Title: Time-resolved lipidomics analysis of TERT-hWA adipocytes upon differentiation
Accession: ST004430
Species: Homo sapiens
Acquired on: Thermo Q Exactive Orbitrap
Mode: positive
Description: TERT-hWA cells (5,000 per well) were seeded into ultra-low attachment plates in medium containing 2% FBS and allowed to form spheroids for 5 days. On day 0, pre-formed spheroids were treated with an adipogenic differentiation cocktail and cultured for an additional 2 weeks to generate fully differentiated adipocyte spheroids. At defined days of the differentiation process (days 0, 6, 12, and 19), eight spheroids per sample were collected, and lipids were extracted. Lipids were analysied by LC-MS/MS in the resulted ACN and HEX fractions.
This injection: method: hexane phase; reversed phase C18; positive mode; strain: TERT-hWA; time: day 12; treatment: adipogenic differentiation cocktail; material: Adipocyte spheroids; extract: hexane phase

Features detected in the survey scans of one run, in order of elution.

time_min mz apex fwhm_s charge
5.42 571.4293 8.1e4 32 -
5.42 593.4426 7.3e4 40 -
5.42 299.1104 6.4e4 91 -
5.42 426.8420 6.1e4 96 -
5.42 332.8401 6.0e4 123 -
5.42 399.2300 5.9e4 147 -
5.42 436.8706 4.9e4 123 -
5.42 286.9583 4.6e4 64 -
5.42 279.2320 4.3e4 268 -
5.42 332.3313 4.3e4 195 -
5.42 301.9004 4.1e4 99 -
5.42 328.0817 4.1e4 112 -
5.42 505.8632 4.0e4 101 -
5.42 373.1395 4.0e4 222 -
5.42 504.8588 3.7e4 59 -
5.42 654.4940 3.7e4 14 -
5.42 359.8589 3.7e4 115 -
5.42 261.1100 3.4e4 120 -
5.42 460.7833 3.0e4 88 -
5.55 545.3393 3.9e5 57 -
5.55 871.5613 3.1e5 21 -
5.55 520.4371 2.6e5 13 -
5.55 284.9610 1.7e5 16 -
5.59 866.6046 3.8e5 11 -
5.59 392.3736 3.8e5 13 -
5.59 549.2418 3.1e5 11 -
5.59 278.8938 1.7e5 24 -
5.64 413.2952 3.6e5 19 -
5.64 552.3533 3.5e5 16 -
5.64 827.6223 2.4e5 16 -
5.64 436.4002 1.8e5 19 -
5.64 294.8657 1.2e5 27 -
5.64 440.8695 1.1e5 21 -
5.72 444.4046 2.8e5 11 -
5.72 430.3897 2.2e5 11 -
5.72 301.2376 1.9e5 8 -
5.72 420.3681 1.2e5 41 -
5.77 550.3896 3.0e5 8 -
5.77 472.4362 2.6e5 11 -
5.77 458.4201 2.0e5 11 -
5.77 507.3690 6.6e4 41 -
5.81 562.3660 3.4e5 54 -
5.81 817.5593 2.2e5 16 1
5.81 546.3422 1.3e5 40 -
5.81 360.3111 5.8e4 239 -
5.81 497.4248 4.5e4 288 -
5.86 443.2562 2.4e5 19 1
5.86 567.3216 1.4e5 35 -
5.86 399.2509 5.3e4 290 -
5.86 284.8700 5.0e4 144 -
5.86 414.8685 4.5e4 32 -
5.86 358.3321 4.2e4 22 -
5.86 376.3422 4.0e4 43 -
5.86 360.8509 3.9e4 104 -
5.86 259.2057 3.6e4 88 -
5.90 296.2435 9.2e4 290 -
5.90 483.2910 4.6e4 30 -
5.95 368.2351 3.3e5 11 -
5.95 538.1453 2.9e5 19 1
5.95 478.1786 2.1e5 48 1
5.95 320.3161 7.8e4 745 -
5.95 422.2904 5.3e4 207 -
6.00 497.2585 2.1e5 35 1
6.00 417.3004 1.3e5 19 -
6.00 348.3473 1.2e5 16 -
6.00 462.3583 9.2e4 24 -
6.00 439.2825 7.6e4 16 -
6.00 478.4098 6.9e4 38 -
6.00 520.3635 6.5e4 38 -
6.00 934.6412 5.5e4 11 -
6.00 406.3291 4.6e4 78 -
6.00 583.2957 3.9e4 22 -
6.04 490.3453 1.3e5 41 1
6.04 334.3317 9.6e4 290 -
6.04 955.5704 8.3e4 14 -
6.04 770.8515 3.8e4 16 -
6.04 295.2269 3.0e4 22 -
6.09 730.2452 1.4e5 14 1
6.09 522.3112 1.0e5 38 1
6.09 518.3765 9.3e4 41 -
6.09 547.4107 5.7e4 51 -
6.09 504.3221 4.5e4 24 -
6.09 628.5000 3.9e4 99 -
6.09 587.3702 3.4e4 16 -
6.09 365.3451 3.1e4 57 -
6.09 620.3712 2.9e4 14 -
6.13 560.4233 3.2e5 54 1
6.13 983.5650 2.0e5 19 1
6.13 364.3573 1.1e5 11 -
6.13 280.2122 5.9e4 288 -
6.13 492.8841 4.1e4 75 -
6.13 292.8636 4.1e4 261 -
6.13 330.3005 3.8e4 80 -
6.18 962.6349 1.9e5 19 1
6.18 293.1748 1.6e5 30 -
6.18 532.3922 1.3e5 43 -
6.18 967.5907 1.0e5 22 1
6.18 990.6674 6.6e4 19 1
6.18 332.8401 6.0e4 285 -
6.18 284.1862 4.5e4 282 -
6.18 258.9803 4.4e4 35 -
6.18 262.8881 3.4e4 38 -
6.18 268.1756 3.4e4 22 -
6.18 576.8446 2.8e4 19 -
6.22 899.5930 1.2e5 22 1
6.22 359.2543 6.7e4 285 -
6.22 826.6199 4.5e4 22 -
6.22 406.7851 3.4e4 30 -
6.22 719.4494 3.1e4 16 -
6.27 476.3523 2.3e5 11 -
6.27 875.5801 1.2e5 19 1
6.27 358.8542 8.2e4 466 -
6.27 811.6066 6.6e4 27 -
6.27 847.5482 6.1e4 19 -
6.27 304.3002 3.9e4 255 -
6.27 334.2227 3.9e4 253 -
6.27 280.1756 3.8e4 19 -
6.27 284.2222 3.3e4 57 -
6.27 457.2382 3.0e4 13 -
6.31 368.4253 2.3e5 83 -
6.31 372.1363 1.8e5 293 -
6.31 275.1643 1.5e5 22 -
6.31 464.4082 1.4e5 16 -
6.31 419.2929 1.0e5 24 -
6.31 464.3471 9.8e4 19 -
6.31 441.3299 9.5e4 27 -
6.31 854.6510 7.4e4 16 -
6.31 419.2781 6.1e4 16 -
6.31 506.3846 6.1e4 24 -
6.31 509.2854 6.0e4 24 -
6.31 501.3548 5.1e4 16 -
6.31 346.2227 3.6e4 261 -
6.31 385.2354 2.8e4 30 -
6.36 656.5102 1.2e5 24 1
6.36 578.4219 6.9e4 16 -
6.36 335.2218 6.6e4 35 -
6.36 266.1965 5.6e4 293 -
6.36 350.8224 3.2e4 70 -
6.36 528.7703 3.1e4 32 -
6.40 661.4658 1.4e5 22 1
6.40 324.3264 1.0e5 11 -
6.40 684.5400 7.9e4 22 -
6.40 286.2742 3.1e4 46 -
6.45 431.3164 9.5e4 29 -
6.45 362.3628 6.2e4 49 -
6.45 345.3366 5.8e4 22 -
6.45 596.5100 5.4e4 24 -
6.45 287.1544 3.6e4 75 -
6.45 742.7623 3.2e4 37 -
6.45 352.2485 3.0e4 51 -
6.49 358.2508 2.5e5 480 -
6.49 290.8668 1.2e5 290 -
6.49 453.2986 6.3e4 21 -
6.49 536.8033 6.2e4 482 -
6.49 369.4292 6.2e4 91 -
6.49 288.2172 4.2e4 280 -
6.49 318.2275 3.3e4 37 -
6.54 590.4335 3.5e5 11 -
6.54 604.4001 3.3e5 8 -
6.54 472.3185 3.1e5 11 1
6.54 576.4183 2.3e5 11 -
6.54 541.2851 2.0e5 11 -
6.54 632.4315 1.9e5 8 -
6.54 534.3714 1.6e5 11 -
6.54 495.3950 1.2e5 8 -
6.54 369.2427 1.2e5 11 -
6.54 407.2838 4.3e4 277 -
6.58 634.4475 3.7e5 11 1
6.58 550.3484 1.0e5 11 -
6.58 476.3734 8.9e4 27 -
6.58 462.1467 4.1e4 96 -
6.58 276.2171 3.2e4 51 -
6.58 429.4050 3.1e4 40 -
6.58 253.2160 3.0e4 19 -
6.58 271.1154 3.0e4 80 -
6.58 631.8088 2.9e4 16 -
6.63 442.3896 2.0e5 11 -
6.63 397.3315 1.9e5 11 -
6.63 873.6222 1.8e5 27 1
6.63 606.4161 1.4e5 11 -
6.63 589.3891 1.1e5 11 -
6.63 467.4002 7.4e4 11 -
6.63 422.3427 6.5e4 11 -
6.63 470.8124 6.4e4 557 -
6.63 552.4839 6.2e4 19 -
6.63 274.2016 5.8e4 285 -
6.63 307.8568 4.6e4 67 -
6.63 399.3478 4.3e4 35 -
6.63 295.2267 3.5e4 56 -
6.63 362.8534 3.4e4 43 -
6.67 404.3315 1.8e5 11 -
6.67 845.5908 1.4e5 27 1
6.67 494.8304 6.1e4 285 -
6.71 496.3404 1.5e5 27 1
6.71 642.2110 1.1e5 11 -
6.71 478.4258 6.4e4 21 -
6.71 482.8558 2.9e4 21 -
6.76 508.4572 1.0e5 16 -
6.76 433.3632 6.3e4 21 -
6.76 478.3611 5.6e4 21 -
6.76 455.3471 4.7e4 21 -
6.76 484.8017 4.0e4 69 -
6.76 290.1963 4.0e4 277 -
6.76 455.2871 3.8e4 19 -
6.80 887.6380 3.1e5 21 1
6.80 406.2806 1.9e5 293 -
6.80 326.3420 1.9e5 59 1
6.80 414.1836 1.6e5 293 -
6.80 572.4529 1.1e5 13 -
6.85 372.0664 2.2e5 293 -
6.85 577.4079 1.1e5 13 -
6.85 400.8279 8.8e4 683 -
6.85 600.4869 8.5e4 13 -
6.85 342.3006 4.4e4 280 -
6.85 458.4201 3.3e4 16 -
6.85 316.2487 3.1e4 27 -
6.85 330.2638 3.0e4 16 -
6.85 257.0998 2.4e4 16 -
6.89 573.3946 3.4e5 13 -
6.89 618.4523 2.7e5 13 1
6.89 520.4030 6.8e4 19 -
6.89 305.2521 2.8e4 19 -
6.89 328.2483 2.6e4 37 -
6.93 488.3953 3.7e5 16 1
6.93 516.4267 3.5e5 16 1
6.93 914.4321 3.1e5 11 1
6.93 493.3505 2.5e5 13 1
6.93 464.4314 1.2e5 16 -
6.93 509.3251 1.0e5 13 -
6.93 368.8831 1.0e5 562 -
6.93 513.3225 6.4e4 11 -
6.93 752.7903 2.7e4 13 -
6.98 580.2286 9.3e4 29 1
6.98 479.3551 8.3e4 11 -
6.98 300.2171 5.6e4 285 -
6.98 371.1012 4.3e4 29 -
6.98 689.4978 3.8e4 21 -
6.98 407.3340 3.1e4 66 -
6.98 414.3130 2.6e4 19 -
7.02 445.3318 1.5e5 32 1
7.02 640.1954 6.8e4 11 -
7.02 415.1865 4.5e4 282 -
7.02 572.8472 3.8e4 61 -
7.02 373.0695 3.0e4 29 -
7.07 804.2645 1.2e5 11 -
7.07 541.2958 1.1e5 11 -
7.07 467.3139 1.1e5 27 1
7.07 805.2659 1.0e5 11 -
7.07 483.2884 4.1e4 16 -
7.07 429.2618 3.5e4 21 -
7.11 687.4154 1.7e5 8 -
7.11 420.4055 1.5e5 21 -
7.11 901.6528 1.3e5 24 1
7.11 448.4003 5.5e4 42 -
7.11 450.3223 3.5e4 183 -
7.11 460.7829 3.2e4 59 -
7.11 375.0668 3.0e4 32 -
7.11 259.1232 2.9e4 29 -
7.16 367.2270 1.8e5 11 -
7.16 1159.6862 1.3e5 11 1
7.16 1138.7564 9.1e4 13 -
7.16 564.3678 7.9e4 13 -
7.16 436.8711 7.4e4 369 -
7.16 252.2172 5.7e4 290 -
7.16 606.7879 5.1e4 290 -
7.16 304.2121 3.2e4 34 -
7.16 377.3270 2.9e4 45 -
7.16 284.2224 2.7e4 32 -
7.20 432.3266 2.5e5 11 -
7.20 300.8956 1.4e5 500 -
7.20 271.2269 4.0e4 102 -
7.20 269.1749 3.7e4 207 -
7.20 541.4511 3.5e4 21 -
7.20 418.8103 3.0e4 16 -
7.24 492.4428 1.3e5 37 -
7.24 447.3734 1.2e5 37 -
7.24 492.4352 1.0e5 37 -
7.24 291.8718 4.0e4 285 -
7.24 282.2281 4.0e4 239 -
7.24 505.4012 3.8e4 27 -
7.24 421.3503 2.9e4 42 -
7.29 510.3561 2.9e5 42 1
7.29 447.3800 1.5e5 37 -
7.29 534.4164 7.2e4 37 -
7.29 492.3572 4.9e4 32 -
7.29 356.3890 4.1e4 290 -
7.29 608.4156 4.0e4 34 -
7.29 536.4548 3.9e4 32 -
7.29 371.8851 3.0e4 40 -
7.33 549.4715 2.3e5 42 1
7.33 694.4598 2.2e5 11 -
7.33 859.6064 2.0e5 40 1
7.33 931.6432 1.9e5 21 1
7.33 666.4288 1.6e5 11 -
7.33 276.2173 4.6e4 191 -
7.33 283.2260 3.0e4 24 -
7.38 366.3732 3.0e5 11 -
7.38 289.1800 1.1e5 34 -
7.38 376.3789 1.1e5 19 -
7.38 910.7138 1.1e5 19 1
7.38 469.3645 9.0e4 37 1
7.38 537.3176 6.9e4 37 -
7.38 469.3570 6.3e4 40 -
7.38 447.3892 5.7e4 32 -
7.38 404.4099 5.3e4 11 -
7.38 252.1810 5.2e4 293 -
7.38 349.2376 4.9e4 42 -
7.38 492.4538 4.6e4 29 -
7.38 562.8188 4.6e4 234 -
7.38 408.9188 4.2e4 234 -
7.38 747.4816 4.0e4 29 -
7.38 563.8222 3.9e4 282 -
7.38 256.8507 3.9e4 21 -
7.38 305.2523 3.6e4 19 -
7.38 359.3521 3.5e4 21 -
7.38 552.7887 2.8e4 29 -
7.42 515.3164 3.1e5 11 1
7.42 322.1864 1.8e5 293 -
7.42 420.2901 9.9e4 16 -
7.42 478.3697 6.3e4 11 -
7.42 312.2532 5.2e4 288 -
7.42 299.2584 4.0e4 159 -
7.42 459.3477 4.0e4 19 -
7.42 429.8439 4.0e4 261 -
7.42 253.2162 3.1e4 64 -
7.46 571.3788 3.5e5 13 1
7.46 525.3004 2.8e5 13 1
7.46 593.3609 1.7e5 11 -
7.46 402.8248 7.2e4 672 -
7.46 603.4240 5.0e4 34 -
7.51 421.3102 1.5e5 11 -
7.51 448.2914 6.6e4 266 -
7.51 409.2338 3.6e4 183 -
7.51 504.4043 3.2e4 24 -
7.51 280.0971 3.1e4 111 -
7.55 472.4372 2.4e5 24 1
7.55 444.4055 1.8e5 27 1
7.55 427.3794 1.4e5 19 -
7.55 307.8571 3.1e4 148 -
7.55 742.7622 2.8e4 29 -
7.55 460.7837 2.5e4 26 -
7.60 724.5074 8.0e4 19 -
7.60 334.8372 5.3e4 290 -
7.60 421.8893 3.9e4 175 -
7.60 302.2329 3.1e4 53 -
7.64 534.4523 3.9e5 45 1
7.64 307.1906 2.2e5 13 -
7.64 649.4023 2.1e5 11 -
7.64 340.3577 1.2e5 16 -
7.64 893.6854 7.1e4 21 -
7.64 493.3707 6.7e4 37 -
7.64 318.1913 4.4e4 266 -
7.64 365.3458 3.1e4 37 -
7.64 432.2807 2.9e4 16 -
7.69 929.6849 3.3e5 16 1
7.69 259.2056 3.6e4 170 -
7.69 350.8225 3.5e4 51 -
7.69 288.2536 2.5e4 29 -
7.73 325.2207 1.6e5 288 -
7.73 426.3137 1.3e5 11 -
7.73 562.4840 8.7e4 32 1
7.73 316.2486 3.0e4 24 -
7.73 283.9732 2.8e4 34 -
7.77 943.7002 5.3e4 19 -
7.77 605.4400 4.1e4 19 -
7.77 295.2268 4.0e4 175 -
7.77 256.8508 3.7e4 13 -
7.77 286.2017 3.4e4 170 -
7.77 280.1755 3.3e4 124 -
7.77 615.4878 3.2e4 181 -
7.77 361.8563 2.8e4 32 -
7.77 319.2846 2.4e4 16 -
7.82 463.3194 1.2e5 34 1
7.82 572.8481 4.1e4 189 -
7.82 873.6236 3.5e4 19 -
7.82 252.9975 2.7e4 51 -
7.82 528.7711 2.5e4 21 -
7.86 448.4366 6.9e4 24 -
7.86 442.3902 3.2e4 26 -
7.91 432.3007 2.9e5 11 1
7.91 448.2745 7.7e4 11 -
7.91 506.3683 3.9e4 59 -
7.95 513.3012 1.3e5 11 -
7.95 461.3071 1.0e5 16 1
7.95 558.3588 8.3e4 11 -
7.95 648.1947 6.5e4 21 1
7.95 535.2830 5.9e4 11 -
7.95 699.7973 3.0e4 19 -
7.95 348.3476 2.9e4 143 -
7.95 281.2112 2.8e4 37 -
7.95 452.3373 2.7e4 89 -
7.95 283.2262 2.7e4 21 -
8.00 492.3868 5.4e4 11 -
8.00 284.2225 2.5e4 29 -
8.04 878.2841 7.0e4 11 1
8.04 592.5522 5.0e4 11 -
8.04 820.7790 2.5e4 84 -
8.04 404.8223 2.5e4 16 -
8.08 521.3824 3.9e5 16 1
8.08 544.4584 3.7e5 13 1
